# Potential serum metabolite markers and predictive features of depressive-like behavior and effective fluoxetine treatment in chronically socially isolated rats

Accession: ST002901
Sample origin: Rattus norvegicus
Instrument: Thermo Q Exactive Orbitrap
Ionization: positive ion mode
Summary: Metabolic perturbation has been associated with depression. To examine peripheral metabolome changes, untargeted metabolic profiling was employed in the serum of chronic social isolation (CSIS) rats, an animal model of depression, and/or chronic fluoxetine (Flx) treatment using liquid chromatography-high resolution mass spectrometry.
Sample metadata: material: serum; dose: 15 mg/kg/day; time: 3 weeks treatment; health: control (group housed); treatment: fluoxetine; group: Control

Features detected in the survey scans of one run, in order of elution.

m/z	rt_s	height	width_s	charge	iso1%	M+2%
89.0594	1296	2.0e4	294	-	-	-
126.1275	1296	2.0e4	23	-	-	-
83.0800	1303	3.4e4	135	-	-	-
132.9869	1306	2.1e4	129	-	-	-
84.0442	1309	1.4e5	228	-	-	-
107.9666	1309	4.5e4	86	-	-	-
270.9768	1309	2.0e4	119	-	-	-
100.0788	1316	2.5e4	69	-	-	-
149.0230	1316	1.9e4	241	-	-	-
83.0520	1319	7.2e4	50	-	-	-
105.0422	1322	7.9e5	17	-	-	-
174.1346	1329	5.6e5	17	1	7	-
95.0602	1332	1.5e6	53	-	-	-
118.0860	1332	1.2e6	17	-	-	-
90.0912	1332	6.3e5	16	-	-	-
60.0558	1332	3.1e5	30	-	-	-
151.0305	1332	2.2e4	132	-	-	-
122.0598	1332	2.0e4	356	-	-	-
101.0610	1332	2.0e4	26	-	-	-
123.0550	1336	6.7e5	43	-	-	-
131.5332	1336	7.5e4	23	-	-	-
111.0200	1336	6.0e4	23	-	-	-
132.5309	1336	2.6e4	30	-	-	-
112.0178	1336	2.2e4	23	-	-	-
230.0045	1336	2.0e4	16	-	-	-
188.1278	1336	1.9e4	228	-	-	-
139.9876	1339	1.2e6	16	1	5	39
184.9851	1339	9.0e5	23	1	6	38
199.0007	1339	8.3e5	23	1	6	37
181.0140	1339	7.4e5	23	1	6	39
226.0115	1339	4.2e5	23	1	8	41
182.0218	1339	8.3e4	23	-	-	-
140.9953	1339	6.5e4	20	-	-	-
143.9806	1339	5.8e4	23	-	-	-
188.9780	1339	4.9e4	23	-	-	-
156.9903	1339	4.7e4	20	-	-	-
202.9936	1339	4.4e4	26	-	-	-
215.9829	1339	4.0e4	26	-	-	-
98.9606	1339	3.2e4	23	-	-	-
157.9738	1339	3.2e4	16	-	-	-
143.9582	1339	3.2e4	23	-	-	-
142.9833	1339	2.7e4	20	-	-	-
166.9986	1339	2.6e4	13	-	-	-
372.3179	1339	1.9e4	66	-	-	-
83.0576	1342	3.6e5	26	-	-	-
320.2170	1342	2.3e5	23	1	16	-
184.0173	1342	3.3e4	23	-	-	-
83.0808	1349	3.8e4	43	-	-	-
225.1955	1349	2.1e4	333	-	-	-
118.0860	1355	1.2e6	26	-	-	-
105.0421	1355	7.8e5	23	-	-	-
90.0548	1355	5.4e5	20	-	-	-
393.2965	1355	9.4e4	320	-	-	-
251.1593	1359	4.5e4	36	-	-	-
153.1019	1359	2.1e4	284	-	-	-
199.9986	1362	2.2e4	23	-	-	-
144.9818	1365	1.1e6	13	1	5	-
60.0559	1365	2.6e5	20	-	-	-
185.9830	1365	5.3e4	20	-	-	-
140.9854	1365	2.7e4	20	-	-	-
118.0860	1369	1.3e6	30	-	-	-
132.1016	1369	6.7e5	46	-	-	-
110.0197	1369	3.1e5	10	-	-	-
102.0547	1369	2.7e5	49	-	-	-
208.0600	1369	9.9e4	890	-	-	-
129.9583	1369	4.1e4	30	-	-	-
312.9418	1369	2.9e4	33	-	-	-
172.0964	1369	2.3e4	205	-	-	-
201.9905	1372	1.7e5	39	1	7	-
213.9824	1372	8.8e4	39	-	-	-
83.0681	1372	8.3e4	13	-	-	-
216.0061	1372	7.5e4	36	-	-	-
225.0150	1372	7.3e4	23	-	-	-
83.0400	1372	4.0e4	63	-	-	-
372.9405	1372	3.0e4	26	-	-	-
139.9956	1372	2.8e4	39	-	-	-
238.0821	1372	2.7e4	69	-	-	-
110.0198	1375	3.9e5	33	-	-	-
182.9774	1375	3.6e4	23	-	-	-
198.0320	1375	2.2e4	33	-	-	-
196.0164	1378	5.5e5	33	1	7	-
180.0215	1378	3.5e5	33	1	5	-
141.9579	1378	3.0e5	30	-	-	-
153.0106	1378	2.7e5	30	1	5	5
169.9769	1378	2.5e5	33	-	-	-
195.0051	1378	2.3e5	30	1	8	12
157.0056	1378	2.0e5	33	-	-	-
136.9997	1378	6.2e4	33	-	-	-
194.0210	1378	3.8e4	30	-	-	-
182.9761	1378	3.8e4	39	-	-	-
110.5216	1378	3.4e4	43	-	-	-
83.0703	1378	3.3e4	26	-	-	-
194.0371	1378	3.0e4	30	-	-	-
215.9795	1378	2.7e4	36	-	-	-
223.9611	1378	2.7e4	56	-	-	-
130.5331	1378	2.7e4	43	-	-	-
139.9626	1378	2.2e4	30	-	-	-
109.0222	1378	2.1e4	33	-	-	-
355.8751	1378	2.1e4	23	-	-	-
301.9032	1378	2.0e4	33	-	-	-
224.0112	1382	1.2e6	33	-	-	-
138.9950	1382	1.2e6	30	1	4	-
180.9894	1382	3.9e5	36	1	6	12
155.9735	1382	2.7e5	30	-	-	-
79.0289	1382	2.0e5	26	-	-	-
238.0267	1382	1.8e5	23	-	-	-
113.9632	1382	1.7e5	30	-	-	-
152.9946	1382	1.6e5	30	-	-	-
128.9505	1382	1.6e5	33	-	-	-
137.9872	1382	1.6e5	30	-	-	-
328.9144	1382	1.5e5	23	1	11	-
111.9842	1382	1.0e5	33	-	-	-
209.9456	1382	1.0e5	53	-	-	-
183.9851	1382	8.1e4	33	-	-	-
342.9300	1382	7.4e4	30	-	-	-
97.9682	1382	7.2e4	33	-	-	-
222.0158	1382	6.8e4	36	-	-	-
172.9560	1382	6.1e4	36	-	-	-
179.0137	1382	5.7e4	33	-	-	-
331.9142	1382	5.1e4	26	-	-	-
287.8879	1382	4.4e4	20	-	-	-
243.0169	1382	3.5e4	39	-	-	-
183.9816	1382	3.3e4	39	-	-	-
402.9009	1382	3.3e4	33	-	-	-
89.5064	1382	2.9e4	36	-	-	-
115.0944	1382	2.6e4	412	-	-	-
345.9297	1382	2.6e4	13	-	-	-
250.9717	1382	2.4e4	43	-	-	-
167.9817	1382	2.2e4	23	-	-	-
96.9603	1382	2.2e4	30	-	-	-
153.9784	1382	2.1e4	13	-	-	-
151.0153	1382	2.0e4	20	-	-	-
326.9190	1382	1.9e4	13	-	-	-
61.0285	1385	2.0e5	79	-	-	-
178.0262	1385	2.3e4	36	-	-	-
189.0729	1392	6.6e4	168	-	-	-
83.0544	1392	4.9e4	33	-	-	-
105.0421	1395	8.6e5	43	-	-	-
75.0916	1395	1.1e5	16	-	-	-
413.2649	1395	4.8e4	333	-	-	-
394.2999	1395	3.0e4	16	-	-	-
144.9819	1401	1.6e6	46	-	-	-
146.9800	1401	7.0e5	69	-	-	-
195.9931	1401	3.1e4	112	-	-	-
167.9983	1401	2.8e4	99	-	-	-
105.9532	1401	2.5e4	49	-	-	-
234.9271	1405	2.4e4	142	-	-	-
88.0755	1408	1.1e6	238	-	-	-
132.1016	1408	5.9e5	20	-	-	-
90.0548	1408	5.0e5	30	-	-	-
146.1649	1408	3.7e5	142	-	-	-
60.0558	1408	3.3e5	53	-	-	-
114.0911	1408	2.9e5	72	-	-	-
88.1118	1408	1.8e5	628	-	-	-
182.0089	1408	3.6e4	36	-	-	-
186.0183	1408	3.0e4	86	-	-	-
190.0705	1408	2.2e4	221	-	-	-
118.0860	1411	1.2e6	23	-	-	-
101.0789	1411	5.0e5	36	1	3	-
128.1067	1411	1.1e5	83	-	-	-
100.0789	1411	5.0e4	36	-	-	-
195.0872	1411	2.1e4	152	-	-	-
114.0660	1415	4.9e5	79	-	-	-
130.1588	1415	4.8e5	53	-	-	-
135.0025	1415	1.0e5	212	-	-	-
174.1121	1415	2.1e4	221	-	-	-
100.0724	1418	4.3e4	99	-	-	-
208.1328	1418	2.1e4	257	-	-	-
60.0558	1421	2.8e5	16	-	-	-
83.0554	1424	7.8e4	30	-	-	-
222.1484	1431	2.4e4	191	-	-	-
193.9733	1431	2.2e4	129	-	-	-
132.9869	1434	2.0e4	218	-	-	-
144.9819	1438	1.0e6	30	-	-	-
97.9682	1438	2.0e4	20	-	-	-
89.0594	1441	2.3e4	109	-	-	-
118.0860	1444	1.2e6	46	-	-	-
123.0550	1444	7.1e5	112	-	-	-
132.1017	1444	6.3e5	40	-	-	-
130.1588	1444	5.4e5	30	-	-	-
125.0150	1444	5.0e5	182	-	-	-
90.0548	1444	4.9e5	33	-	-	-
60.0558	1444	3.3e5	69	-	-	-
173.0781	1444	3.1e5	528	-	-	-
114.0911	1444	2.7e5	262	-	-	-
102.0548	1444	2.6e5	43	1	6	-
61.0286	1444	2.0e5	115	-	-	-
96.0442	1444	1.6e5	705	-	-	-
70.0651	1444	1.2e5	221	-	-	-
240.1055	1444	8.6e4	86	-	-	-
97.0394	1444	7.0e4	584	-	-	-
83.0514	1444	6.2e4	17	-	-	-
83.0804	1444	3.7e4	40	-	-	-
238.0821	1444	2.6e4	63	-	-	-
206.0727	1444	2.4e4	195	-	-	-
124.0823	1444	2.1e4	508	-	-	-
172.1328	1444	2.1e4	284	-	-	-
165.1118	1444	2.0e4	115	-	-	-
90.0912	1448	6.6e5	152	-	-	-
190.9789	1448	1.3e5	36	-	-	-
